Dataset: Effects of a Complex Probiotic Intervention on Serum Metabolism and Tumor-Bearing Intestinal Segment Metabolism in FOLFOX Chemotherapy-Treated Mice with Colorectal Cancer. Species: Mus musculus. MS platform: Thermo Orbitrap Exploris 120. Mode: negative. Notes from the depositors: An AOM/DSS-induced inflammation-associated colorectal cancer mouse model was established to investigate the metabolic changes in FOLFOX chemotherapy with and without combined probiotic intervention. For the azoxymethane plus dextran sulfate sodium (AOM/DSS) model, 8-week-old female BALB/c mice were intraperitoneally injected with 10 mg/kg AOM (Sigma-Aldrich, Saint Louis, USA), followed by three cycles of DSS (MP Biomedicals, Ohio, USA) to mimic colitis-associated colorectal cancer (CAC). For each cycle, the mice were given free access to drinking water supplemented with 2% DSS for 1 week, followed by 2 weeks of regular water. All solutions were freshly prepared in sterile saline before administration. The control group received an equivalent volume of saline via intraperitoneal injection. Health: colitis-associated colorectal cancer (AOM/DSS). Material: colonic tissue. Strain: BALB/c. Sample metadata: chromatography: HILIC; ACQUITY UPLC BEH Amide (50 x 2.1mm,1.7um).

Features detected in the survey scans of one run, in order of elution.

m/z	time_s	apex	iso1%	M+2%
641.661	68	1.9e5	-	-
945.342	68	1.8e5	-	-
517.988	68	1.8e5	-	-
944.675	68	1.8e5	-	-
125.946	68	1.7e5	-	-
835.508	68	1.7e5	-	-
460.990	68	1.7e5	-	-
490.488	68	1.5e5	-	-
106.922	68	1.4e5	-	-
659.329	68	1.4e5	-	-
621.997	68	1.3e5	-	-
517.322	68	1.3e5	-	-
1016.011	68	3.0e5	-	-
942.012	68	2.4e5	-	-
873.338	68	2.3e5	-	-
500.320	68	1.9e5	-	-
498.323	68	1.9e5	-	-
677.662	68	1.8e5	-	-
640.995	68	1.7e5	-	-
871.343	68	1.5e5	-	-
870.677	68	1.5e5	-	-
678.328	68	1.3e5	-	-
841.997	68	1.3e5	-	-
1053.344	69	3.1e5	-	-
834.675	69	1.9e5	-	-
927.007	69	1.9e5	-	-
802.667	69	1.8e5	-	-
676.330	69	1.7e5	-	-
1012.014	69	1.4e5	-	-
1107.013	70	1.5e5	-	-
980.677	70	3.4e5	-	-
1017.344	70	2.9e5	-	-
1048.020	70	2.5e5	-	-
947.005	70	2.4e5	62	-
982.675	70	2.1e5	-	-
110.024	70	2.0e5	-	-
977.348	70	1.7e5	-	-
1077.019	70	1.5e5	139	-
928.339	70	1.3e5	-	-
924.345	70	1.2e5	-	-
945.007	71	4.8e5	-	-
245.066	71	2.8e5	-	-
270.074	71	2.3e5	-	-
228.980	71	1.9e5	-	-
926.342	71	1.7e5	-	-
447.091	71	1.6e5	-	-
943.762	71	1.6e5	-	-
1056.008	71	1.5e5	-	-
1065.265	71	1.5e5	-	-
410.085	72	7.5e5	18	-
329.232	72	5.0e5	-	-
365.208	72	2.8e5	-	-
1033.015	72	2.1e5	-	-
1048.686	72	1.8e5	-	-
931.759	72	1.7e5	-	-
1079.018	72	1.6e5	97	-
155.865	72	1.5e5	-	-
1012.264	72	1.2e5	107	-
309.085	72	1.2e5	-	-
92.025	72	1.2e6	-	-
223.996	72	1.2e6	-	-
172.004	72	7.6e5	-	-
196.001	72	3.6e5	-	-
943.510	72	3.5e5	-	-
228.977	72	2.6e5	-	-
527.322	72	2.4e5	-	-
342.076	72	2.4e5	-	-
266.042	72	2.0e5	-	-
1054.678	72	1.8e5	-	-
303.012	72	1.7e5	-	-
1103.519	72	1.7e5	85	-
1017.013	72	1.6e5	-	-
205.035	72	1.5e5	-	-
257.077	72	1.3e5	-	-
389.208	73	1.0e6	-	-
229.011	73	8.8e5	-	-
353.232	73	8.2e5	20	-
259.022	73	7.4e5	-	-
340.079	73	5.7e5	-	-
199.001	73	5.6e5	-	-
205.028	73	5.3e5	-	-
279.011	73	5.0e5	-	-
208.001	73	4.5e5	-	-
225.993	73	4.4e5	-	-
198.017	73	4.2e5	-	-
391.205	73	3.5e5	-	-
199.037	73	3.4e5	-	-
83.013	73	3.4e5	-	-
124.971	73	3.3e5	-	-
329.151	73	3.1e5	-	-
174.001	73	2.5e5	-	-
387.193	73	2.4e5	-	-
836.506	73	2.3e5	-	-
172.024	73	2.2e5	-	-
231.008	73	2.2e5	-	-
1014.683	73	2.1e5	-	-
1105.016	73	2.1e5	-	-
1033.681	73	2.0e5	-	-
180.990	73	2.0e5	-	-
193.024	73	1.9e5	-	-
148.028	73	1.9e5	-	-
351.216	73	1.8e5	-	-
1035.015	73	1.8e5	-	-
245.077	73	1.7e5	-	-
243.027	73	1.7e5	-	-
200.998	73	1.5e5	-	-
248.034	73	1.5e5	-	-
1013.355	73	1.4e5	-	-
172.995	73	1.3e5	-	-
132.886	73	1.2e5	-	-
1080.515	73	1.2e5	-	-
103.003	74	6.3e5	-	-
944.509	74	3.9e5	-	-
1016.677	74	3.2e5	-	-
838.502	74	2.7e5	67	-
1034.346	74	2.6e5	-	-
211.108	74	2.4e5	-	-
261.018	74	2.1e5	-	-
942.513	74	2.1e5	-	-
783.668	74	2.0e5	-	-
201.034	74	2.0e5	-	-
370.230	74	1.9e5	-	-
948.004	74	1.9e5	-	-
1078.019	74	1.7e5	-	-
944.262	74	1.6e5	92	-
200.014	74	1.5e5	-	-
138.970	74	1.4e5	-	-
785.666	74	1.2e5	-	-
945.507	74	4.1e5	-	-
261.006	74	3.7e5	-	-
211.000	74	3.3e5	-	-
978.014	74	3.2e5	-	-
1015.347	74	2.8e5	-	-
1014.013	74	2.5e5	-	-
317.223	74	2.4e5	-	-
1049.351	74	2.3e5	53	-
874.007	74	2.2e5	-	-
1011.267	74	2.0e5	-	-
983.338	74	2.0e5	-	-
1018.010	74	1.9e5	-	-
363.208	74	1.7e5	-	-
197.021	74	1.6e5	-	-
918.507	74	1.5e5	-	-
941.516	74	1.5e5	-	-
1052.677	75	4.4e5	-	-
979.346	75	3.3e5	-	-
840.667	75	1.9e5	-	-
1018.680	75	1.6e5	-	-
1055.343	75	1.5e5	-	-
341.205	75	1.2e5	-	-
1051.347	76	4.0e5	-	-
339.208	76	3.1e5	-	-
167.017	76	3.0e5	-	-
1106.017	76	1.9e5	-	-
215.032	76	2.3e5	-	-
223.976	76	2.2e5	-	-
248.092	76	1.5e5	-	-
311.023	77	1.1e6	-	-
221.029	77	1.1e6	-	-
369.226	77	9.9e5	-	-
329.189	77	9.4e5	-	-
405.203	77	8.1e5	24	34
129.996	77	6.0e5	-	-
236.092	77	5.7e5	-	-
313.020	77	5.3e5	-	-
321.093	77	5.2e5	-	-
163.840	77	4.9e5	-	-
277.013	77	4.3e5	-	-
225.006	77	3.9e5	-	-
128.892	77	3.8e5	-	-
130.889	77	3.6e5	-	-
131.071	77	3.1e5	-	-
390.212	77	2.9e5	-	-
284.082	77	2.9e5	-	-
144.869	77	2.8e5	-	-
164.839	77	2.3e5	-	-
157.908	77	2.2e5	-	-
208.998	77	2.1e5	-	-
244.022	77	2.0e5	-	-
226.976	77	1.9e5	-	-
315.208	77	1.7e5	-	-
162.842	77	1.7e5	-	-
130.022	77	1.6e5	-	-
295.069	77	1.6e5	-	-
167.834	77	1.6e5	-	-
309.206	77	1.5e5	-	-
311.222	78	1.4e6	21	-
295.049	78	1.2e6	20	45
189.003	78	9.5e5	-	-
816.529	78	8.2e5	-	-
282.085	78	7.2e5	-	-
147.029	78	7.0e5	-	-
276.028	78	6.3e5	-	-
140.986	78	5.7e5	-	-
154.036	78	5.5e5	-	-
796.544	78	5.0e5	40	-
818.539	78	4.9e5	76	-
479.276	78	4.4e5	-	-
267.072	78	3.1e5	-	-
300.073	78	2.8e5	-	-
377.256	78	2.8e5	-	-
597.302	78	2.6e5	-	-
146.866	78	2.5e5	-	-
840.530	78	2.2e5	-	-
842.543	78	2.2e5	-	-
257.067	78	2.0e5	-	-
324.038	78	2.0e5	-	-
272.033	78	1.9e5	-	-
780.566	78	1.9e5	-	-
244.940	78	1.9e5	-	-
246.936	78	1.4e5	-	-
790.539	78	1.4e5	-	-
192.022	78	1.2e5	-	-
227.014	78	1.5e6	-	-
210.016	78	1.1e6	-	-
329.084	78	9.6e5	-	-
304.895	78	8.6e5	-	-
302.898	78	7.9e5	-	-
288.921	78	7.1e5	-	-
722.511	78	5.6e5	44	28
266.921	78	4.8e5	-	-
182.929	78	4.5e5	-	-
793.532	78	4.4e5	-	-
112.895	78	4.3e5	-	-
320.869	78	4.3e5	-	-
183.015	78	4.2e5	-	-
315.001	78	3.8e5	-	-
268.919	78	3.8e5	-	-
132.900	78	3.7e5	-	-
318.872	78	3.4e5	-	-
750.542	78	3.3e5	-	-
250.948	78	3.1e5	-	-
846.563	78	3.1e5	-	-
306.892	78	3.0e5	-	-
240.019	78	3.0e5	-	-
295.111	78	3.0e5	-	-
284.892	78	2.8e5	-	-
282.895	78	2.8e5	-	-
208.964	78	2.7e5	-	-
290.918	78	2.6e5	-	-
762.505	78	2.5e5	47	-
96.969	78	2.4e5	-	-
634.930	78	2.1e5	-	-
432.222	78	1.9e5	-	-
82.954	78	1.7e5	-	-
772.526	78	1.7e5	-	-
228.966	78	1.5e5	-	-
153.981	78	1.5e5	-	-
310.000	78	1.5e5	-	-
764.520	78	1.4e5	-	-
636.927	78	1.4e5	-	-
135.894	79	8.2e5	-	-
135.970	79	7.1e5	-	-
528.271	79	6.9e5	-	-
820.559	79	6.3e5	75	66
748.526	79	4.3e5	51	-
156.004	79	4.3e5	-	-
137.917	79	3.5e5	-	-
98.020	79	3.5e5	-	-
137.891	79	3.2e5	-	-
746.511	79	3.1e5	61	-
234.956	79	3.1e5	-	-
766.542	79	3.0e5	43	-
248.034	79	2.9e5	-	-
337.092	79	2.8e5	-	-
326.109	79	2.8e5	-	-
152.883	79	2.4e5	-	-
230.023	79	2.2e5	-	-
847.577	79	2.2e5	54	-
171.888	79	2.0e5	-	-
150.886	79	2.0e5	-	-
166.860	79	2.0e5	-	-
329.917	79	1.9e5	-	-
220.008	79	1.7e5	-	-
413.056	79	1.6e5	-	-
313.943	79	1.5e5	-	-
498.891	79	1.4e5	-	-
225.996	79	1.4e5	-	-
195.876	79	1.4e5	-	-
115.998	79	1.4e5	-	-
202.108	80	1.1e6	-	-
286.924	80	6.7e5	-	-
115.003	80	4.5e5	-	-
137.035	80	3.5e5	-	-
552.271	80	3.4e5	37	-
160.040	80	2.5e5	-	-
618.956	80	2.2e5	-	-
184.926	80	1.8e5	-	-
179.902	80	1.8e5	-	-
194.986	80	1.7e5	-	-
207.953	80	1.6e5	-	-
738.505	80	1.6e5	-	-
742.537	80	1.6e5	-	-
632.933	80	1.5e5	-	-
774.541	80	1.5e5	-	-
258.991	80	1.5e5	-	-
616.959	80	1.4e5	-	-
590.213	80	1.3e5	-	-
293.940	80	1.2e5	-	-
192.989	80	4.6e5	-	-
572.241	80	2.5e5	-	-
416.227	80	2.3e5	-	-
193.879	80	2.0e5	-	-
588.215	80	1.9e5	-	-
251.015	80	1.6e5	-	-
135.920	81	1.0e6	-	-
166.013	81	3.6e5	-	-
206.081	81	3.4e5	-	-
194.056	81	2.3e5	-	-
256.020	81	2.2e5	-	-
176.980	81	1.6e5	-	-
163.040	81	1.4e5	-	-
189.112	82	2.3e5	-	-
177.905	82	2.2e5	-	-
118.969	82	2.1e5	-	-
268.030	82	1.7e5	-	-
331.914	82	1.4e5	-	-
297.152	82	1.2e5	-	-
137.986	82	1.3e6	-	-
112.985	82	8.9e5	-	-
121.944	82	8.0e5	-	-
512.267	82	6.2e5	28	-
328.096	82	4.0e5	-	-
325.183	82	3.6e5	-	-
193.071	82	3.2e5	-	-
329.101	82	2.4e5	-	-
529.274	82	2.1e5	-	-
234.062	82	1.9e5	-	-
173.885	82	1.5e5	-	-
220.898	82	1.2e5	-	-
209.948	83	1.4e6	14	14
551.266	83	3.0e5	-	-
843.548	83	2.8e5	-	-
103.031	83	2.6e5	-	-
506.287	83	2.2e5	-	-
103.030	83	1.8e5	-	-
871.580	83	1.7e5	-	-
293.051	83	1.7e5	-	-
162.939	84	6.8e5	-	-
116.972	84	5.4e5	-	-
267.080	84	4.4e5	-	-
98.020	84	4.1e5	-	-
121.029	84	3.6e5	-	-
294.008	84	1.5e5	-	-
256.045	84	1.5e5	-	-
251.078	84	8.1e5	13	-
217.034	84	2.2e5	-	-
192.958	84	1.5e5	-	-
204.924	84	1.4e5	-	-
94.980	85	6.7e5	-	-
220.064	85	5.9e5	-	-
182.988	85	1.3e5	-	-
367.944	86	2.4e5	-	-
254.032	86	2.3e5	-	-
188.035	86	2.3e5	-	-
262.986	86	1.6e5	-	-
438.174	86	1.4e5	-	-
164.021	86	8.6e5	-	-
102.019	86	5.4e5	-	-
345.963	86	2.5e5	-	-
340.926	86	2.2e5	-	-
132.946	86	1.8e5	-	-
156.066	86	1.8e5	-	-
329.989	86	1.7e5	-	-
868.607	86	1.4e5	52	-
351.971	86	1.3e5	-	-
193.013	87	1.3e6	-	-
282.967	87	1.2e6	11	10
259.042	87	6.7e5	-	-
165.019	87	6.6e5	-	-
129.055	87	6.2e5	-	-
220.031	87	5.5e5	-	-
117.928	87	2.7e5	-	-
373.971	87	1.9e5	-	-
840.575	87	1.9e5	-	-
140.010	87	1.8e5	-	-
385.016	87	1.7e5	-	-
302.043	87	1.5e5	-	-
198.907	87	1.5e5	-	-
324.952	87	1.4e5	-	-
359.993	87	1.4e5	-	-
117.019	88	1.4e6	-	-
190.035	88	1.2e6	-	-
97.004	88	5.6e5	-	-
114.030	88	5.4e5	-	-
195.010	88	3.9e5	-	-
357.997	88	3.5e5	-	-
339.057	88	3.1e5	-	-
214.995	88	2.9e5	-	-
322.115	88	2.6e5	38	-
158.033	88	2.4e5	-	-
239.039	88	2.0e5	-	-
278.051	88	1.9e5	-	-
400.989	88	1.6e5	-	-
315.056	88	1.5e5	-	-
230.968	88	1.5e5	-	-
371.243	88	1.3e5	-	-
160.935	88	1.3e5	-	-
192.066	88	3.3e5	-	-
315.123	88	3.1e5	-	-
